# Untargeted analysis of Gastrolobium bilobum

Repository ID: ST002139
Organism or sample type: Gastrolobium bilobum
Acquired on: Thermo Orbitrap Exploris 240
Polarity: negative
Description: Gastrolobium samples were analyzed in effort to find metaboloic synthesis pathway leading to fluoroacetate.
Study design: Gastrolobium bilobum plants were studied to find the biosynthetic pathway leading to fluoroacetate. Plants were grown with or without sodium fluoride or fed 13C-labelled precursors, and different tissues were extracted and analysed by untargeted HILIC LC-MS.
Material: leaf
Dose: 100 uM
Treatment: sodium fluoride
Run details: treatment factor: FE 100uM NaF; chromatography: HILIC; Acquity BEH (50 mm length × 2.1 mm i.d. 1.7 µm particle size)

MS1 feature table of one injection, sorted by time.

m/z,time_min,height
235.0725,0.18,2.1e5
413.3013,0.18,2.1e5
167.1077,0.18,1.8e5
269.2122,0.18,1.5e5
457.2643,0.18,1.4e5
341.1970,0.18,1.4e5
347.1614,0.18,1.4e5
280.1555,0.18,1.1e5
118.9242,0.18,9.8e4
171.0663,0.18,9.8e4
395.2072,0.18,9.5e4
261.0980,0.18,9.3e4
566.0049,0.18,9.1e4
239.9031,0.18,8.6e4
419.2032,0.18,8.4e4
325.2385,0.18,8.3e4
446.2220,0.18,8.0e4
360.2391,0.18,7.5e4
273.0980,0.18,6.5e4
283.1189,0.18,6.5e4
353.2699,0.18,5.7e4
427.2815,0.18,4.1e5
460.3028,0.18,3.9e5
261.9508,0.18,3.0e5
420.2888,0.18,2.5e5
325.1661,0.18,2.3e5
353.1608,0.18,2.0e5
195.1026,0.18,1.9e5
271.0825,0.18,1.7e5
152.0353,0.18,1.6e5
179.0462,0.18,1.3e5
439.3063,0.18,1.2e5
323.2228,0.18,1.2e5
232.0980,0.18,9.6e4
380.2810,0.18,8.6e4
397.2055,0.18,8.4e4
432.2708,0.18,6.8e4
422.2862,0.18,6.6e4
275.1652,0.18,6.5e4
224.1656,0.18,5.7e4
311.2228,0.18,6.1e5
418.2731,0.18,5.0e5
297.2072,0.18,2.1e5
403.2812,0.18,2.0e5
230.0281,0.18,9.2e4
387.2870,0.18,8.3e4
354.1310,0.18,7.3e4
458.2884,0.18,6.9e4
158.9755,0.18,6.5e4
371.1709,0.18,6.5e4
151.1129,0.18,6.2e4
251.1289,0.18,6.0e4
399.2507,0.18,5.5e4
366.3017,0.18,5.2e4
412.3069,0.18,6.3e5
429.2963,0.18,5.7e5
138.0197,0.18,4.7e5
165.0305,0.18,4.1e5
281.1395,0.18,2.5e5
384.2151,0.18,2.5e5
220.0979,0.18,2.2e5
432.1742,0.18,1.8e5
518.2594,0.18,1.5e5
280.1189,0.18,1.5e5
302.0881,0.18,1.3e5
411.3483,0.18,1.2e5
313.2752,0.18,1.1e5
210.0773,0.18,9.4e4
395.1751,0.18,9.2e4
385.2348,0.18,8.8e4
399.1843,0.18,8.2e4
249.9424,0.18,7.0e4
102.9568,0.18,5.9e4
473.2827,0.19,6.5e5
501.2689,0.19,4.8e5
283.1915,0.19,4.3e5
385.2959,0.19,3.6e5
311.1501,0.19,3.5e5
421.1423,0.19,3.4e5
341.1608,0.19,2.2e5
269.1758,0.19,2.0e5
217.0353,0.19,1.9e5
309.2072,0.19,1.8e5
453.3585,0.19,1.6e5
417.2608,0.19,1.5e5
377.2300,0.19,1.2e5
444.2968,0.19,1.2e5
455.2631,0.19,1.1e5
426.2863,0.19,9.3e4
281.1760,0.19,8.9e4
401.2298,0.19,8.3e4
371.2441,0.19,7.8e4
343.2491,0.19,7.7e4
225.1497,0.19,7.0e4
358.1507,0.19,7.0e4
351.1807,0.19,6.8e4
197.0205,0.19,6.7e4
203.9368,0.19,6.7e4
491.2402,0.19,6.4e4
307.1554,0.19,6.2e4
186.9342,0.19,6.0e4
267.9529,0.19,5.9e4
355.1894,0.19,5.5e4
234.0256,0.19,5.2e4
403.2081,0.19,2.7e5
425.3273,0.19,2.7e5
255.1602,0.19,2.3e5
325.2021,0.19,1.9e5
341.1758,0.19,1.8e5
337.2019,0.19,1.6e5
321.1370,0.19,1.4e5
400.2707,0.19,1.4e5
329.2335,0.19,1.3e5
371.1530,0.19,1.3e5
313.1814,0.19,1.1e5
405.2054,0.19,1.0e5
267.1603,0.19,1.0e5
297.1706,0.19,9.4e4
285.1345,0.19,9.2e4
169.0507,0.19,8.8e4
384.2758,0.19,8.6e4
434.2147,0.19,8.0e4
325.1295,0.19,7.7e4
341.2333,0.19,7.4e4
323.1502,0.19,6.9e4
251.1653,0.19,6.7e4
355.2492,0.19,5.9e4
333.2073,0.19,5.9e4
327.1453,0.19,5.8e4
487.2487,0.19,5.8e4
353.2330,0.19,5.7e4
225.0769,0.19,5.2e4
430.2270,0.19,5.3e5
446.3124,0.19,5.0e5
274.1773,0.19,4.8e5
416.3383,0.19,3.9e5
309.1708,0.19,3.8e5
432.3334,0.19,3.6e5
449.3238,0.19,3.5e5
240.1606,0.19,3.4e5
179.0098,0.19,3.3e5
418.2196,0.19,2.5e5
121.0295,0.19,2.4e5
200.1041,0.19,2.3e5
241.1445,0.19,2.1e5
455.3745,0.19,1.9e5
499.1714,0.19,1.5e5
401.2659,0.19,1.4e5
449.2791,0.19,1.2e5
422.3046,0.19,1.1e5
227.0543,0.19,8.3e4
442.2813,0.19,7.5e4
357.2282,0.19,7.5e4
400.1978,0.19,7.4e4
171.0299,0.19,7.2e4
349.8673,0.19,6.6e4
174.9820,0.19,6.1e4
337.1733,0.19,5.5e5
320.1828,0.19,4.9e5
165.0557,0.19,4.5e5
476.2979,0.19,4.3e5
433.3281,0.19,4.0e5
299.1500,0.19,2.4e5
427.3430,0.19,2.2e5
310.1541,0.19,1.9e5
209.1547,0.19,1.7e5
406.3095,0.19,1.5e5
247.1188,0.19,1.2e5
283.1552,0.19,9.9e4
259.1187,0.19,9.4e4
257.2124,0.19,9.2e4
475.1975,0.19,8.8e4
479.2981,0.19,8.4e4
301.2023,0.19,7.0e4
438.2805,0.19,6.9e4
310.2387,0.19,6.9e4
369.2645,0.19,6.2e4
335.2227,0.19,5.8e4
219.0985,0.20,6.5e5
463.3026,0.20,6.3e5
436.2835,0.20,2.3e5
99.0199,0.20,2.2e5
233.1031,0.20,1.8e5
254.1398,0.20,1.8e5
327.1605,0.20,1.7e5
229.1810,0.20,1.1e5
169.8340,0.20,1.0e5
199.0612,0.20,9.8e4
407.1689,0.20,8.1e4
245.0667,0.20,7.7e4
176.0353,0.20,7.0e4
316.1404,0.20,5.2e4
466.1721,0.20,2.3e5
231.0511,0.20,1.6e5
356.1714,0.20,1.6e5
483.1620,0.20,1.3e5
248.0413,0.20,7.5e4
165.0227,0.20,6.2e4
209.0699,0.20,5.7e4
313.2022,0.20,5.6e5
453.2586,0.20,2.1e5
321.2108,0.20,2.0e5
327.2542,0.20,1.4e5
395.2441,0.20,1.2e5
407.2530,0.20,1.1e5
439.1905,0.20,9.0e4
296.2231,0.20,8.0e4
407.2080,0.20,7.3e4
500.0922,0.20,3.4e5
186.9199,0.20,3.2e5
227.1289,0.20,2.1e5
475.0713,0.20,1.9e5
284.1139,0.20,1.8e5
473.0736,0.20,1.5e5
303.1559,0.20,1.5e5
477.2818,0.20,1.2e5
333.1670,0.20,1.2e5
195.0662,0.20,1.0e5
301.1042,0.20,1.0e5
458.2394,0.20,9.3e4
382.1849,0.20,8.5e4
320.1464,0.20,7.1e4
302.1972,0.20,5.4e4
315.2543,0.21,4.3e5
135.9710,0.21,3.9e5
331.1876,0.21,3.2e5
183.0047,0.21,2.9e5
249.1496,0.21,2.8e5
345.1319,0.21,1.1e5
378.2500,0.21,1.0e5
282.2074,0.21,8.7e4
291.1602,0.21,8.6e4
112.9373,0.21,6.4e4
439.1529,0.21,5.2e4
216.0990,0.21,3.5e5
279.0946,0.21,3.0e5
495.2567,0.21,2.2e5
239.0561,0.21,1.6e5
51.0315,0.21,1.4e5
304.1684,0.21,7.3e4
435.2713,0.21,7.1e4
345.2030,0.21,6.7e4
458.2721,0.21,6.4e4
330.0917,0.21,5.7e4
270.0731,0.21,5.6e4
420.2354,0.21,1.3e5
153.0194,0.21,1.2e5
279.1630,0.21,1.2e5
393.1965,0.21,9.4e4
207.0775,0.21,8.4e4
527.2671,0.21,7.7e4
72.9931,0.21,7.6e4
319.1515,0.21,6.2e4
173.0091,0.21,3.7e5
235.9967,0.21,3.6e5
57.9757,0.21,2.8e5
200.0200,0.21,2.4e5
117.0193,0.21,2.2e5
254.1762,0.21,1.7e5
332.0221,0.21,1.4e5
134.8947,0.21,1.4e5
478.1718,0.21,1.2e5
237.9939,0.21,1.1e5
312.1242,0.21,8.5e4
377.0697,0.21,6.8e4
621.3465,0.21,5.5e4
299.1865,0.22,3.7e5
158.9250,0.22,2.1e5
225.1133,0.22,1.6e5
155.8742,0.22,1.1e5
157.8718,0.22,8.1e4
465.3188,0.22,6.7e4
307.1895,0.22,6.5e4
225.0170,0.22,3.2e5
418.2198,0.22,2.4e5
250.0060,0.22,1.8e5
449.3238,0.22,1.4e5
213.1133,0.22,1.4e5
409.2531,0.22,1.1e5
434.2146,0.22,6.0e4
385.1321,0.22,5.2e4
472.2488,0.22,3.1e5
285.2436,0.22,2.9e5
455.2586,0.22,1.3e5
215.1653,0.22,1.0e5
392.2294,0.22,7.8e4
329.2335,0.22,5.5e5
267.1603,0.22,4.3e5
211.0612,0.22,2.6e5
270.2076,0.22,1.5e5
308.1213,0.22,1.5e5
364.1615,0.22,6.4e4
371.1165,0.22,6.2e4
171.9469,0.22,6.0e4
180.0666,0.22,5.4e4
403.0627,0.22,5.2e4
199.0976,0.23,1.7e5
201.1496,0.23,1.5e5
182.0095,0.23,8.9e4
146.9660,0.23,4.8e5
271.2279,0.23,3.3e5
349.2096,0.23,2.3e5
255.8222,0.23,2.1e5
141.0921,0.23,1.7e5
115.0149,0.23,1.7e5
339.1802,0.23,1.3e5
159.0663,0.23,9.6e4
279.1581,0.23,8.4e4
357.1008,0.23,7.7e4
171.8316,0.23,7.2e4
153.8686,0.23,7.1e4
317.1725,0.23,5.7e4
372.1665,0.23,5.3e4
327.2179,0.23,2.6e5
171.1026,0.23,2.3e5
366.1995,0.23,1.9e5
256.1919,0.23,1.8e5
287.2228,0.23,1.8e5
404.1928,0.23,1.8e5
274.0933,0.23,1.7e5
474.2345,0.23,8.7e4
306.1194,0.23,7.5e4
413.2911,0.23,7.4e4
390.2136,0.23,5.8e4
256.1555,0.23,3.9e5
297.1344,0.23,2.0e5
291.1239,0.23,1.4e5
282.1711,0.23,9.2e4
399.2753,0.23,7.6e4
281.1161,0.23,7.6e4
221.0819,0.24,5.8e5
427.1609,0.24,2.4e5
385.1139,0.24,1.1e5
417.1773,0.24,9.0e4
167.8367,0.24,8.8e4
359.0986,0.24,2.8e5
403.1611,0.24,2.1e5
251.1266,0.24,1.7e5
395.0985,0.24,1.7e5
315.1814,0.24,1.6e5
329.0695,0.24,1.1e5
278.1532,0.24,9.5e4
361.1504,0.24,6.5e4
384.9995,0.24,5.6e4
305.1719,0.24,2.5e5
272.9345,0.24,2.4e5
99.0088,0.24,2.3e5
383.0023,0.24,2.2e5
342.1014,0.24,1.5e5
231.9921,0.24,1.4e5
371.0987,0.24,1.2e5
310.1637,0.24,1.2e5
111.0087,0.24,1.1e5
85.0295,0.24,9.6e4
318.9399,0.24,9.6e4
235.0978,0.24,8.8e4
536.9865,0.24,8.4e4
303.1600,0.24,8.0e4
359.9428,0.24,7.5e4
212.0564,0.24,6.5e4
613.3069,0.24,6.0e4
162.9029,0.24,2.7e5
164.8999,0.24,2.0e5
427.1246,0.24,1.6e5
272.1867,0.24,1.5e5
159.1027,0.24,1.2e5
385.2597,0.24,8.6e4
296.1635,0.24,7.7e4
167.0020,0.24,7.6e4
201.8021,0.24,7.0e4
503.2501,0.24,6.4e4
136.8917,0.24,5.7e4
254.1762,0.25,2.6e5
257.8192,0.25,2.4e5
323.1825,0.25,1.9e5
301.1657,0.25,1.3e5
345.0830,0.25,1.2e5
237.1110,0.25,1.1e5
169.8341,0.25,1.1e5
499.2008,0.25,9.9e4
315.0539,0.25,8.3e4
196.0252,0.25,7.3e4
339.2000,0.25,6.3e5
199.8050,0.25,2.4e5
253.1083,0.25,1.7e5
285.1708,0.25,1.3e5
371.2437,0.25,1.0e5
264.1372,0.25,9.5e4
259.8162,0.25,8.6e4
279.1240,0.25,6.4e4
163.9858,0.25,5.5e4
195.8109,0.25,4.1e5
291.1562,0.25,3.6e5
224.8035,0.25,2.9e5
226.8013,0.25,2.1e5
316.7391,0.25,2.0e5
241.1064,0.25,1.9e5
345.1920,0.25,1.7e5
290.0882,0.25,1.5e5
330.0414,0.25,1.5e5
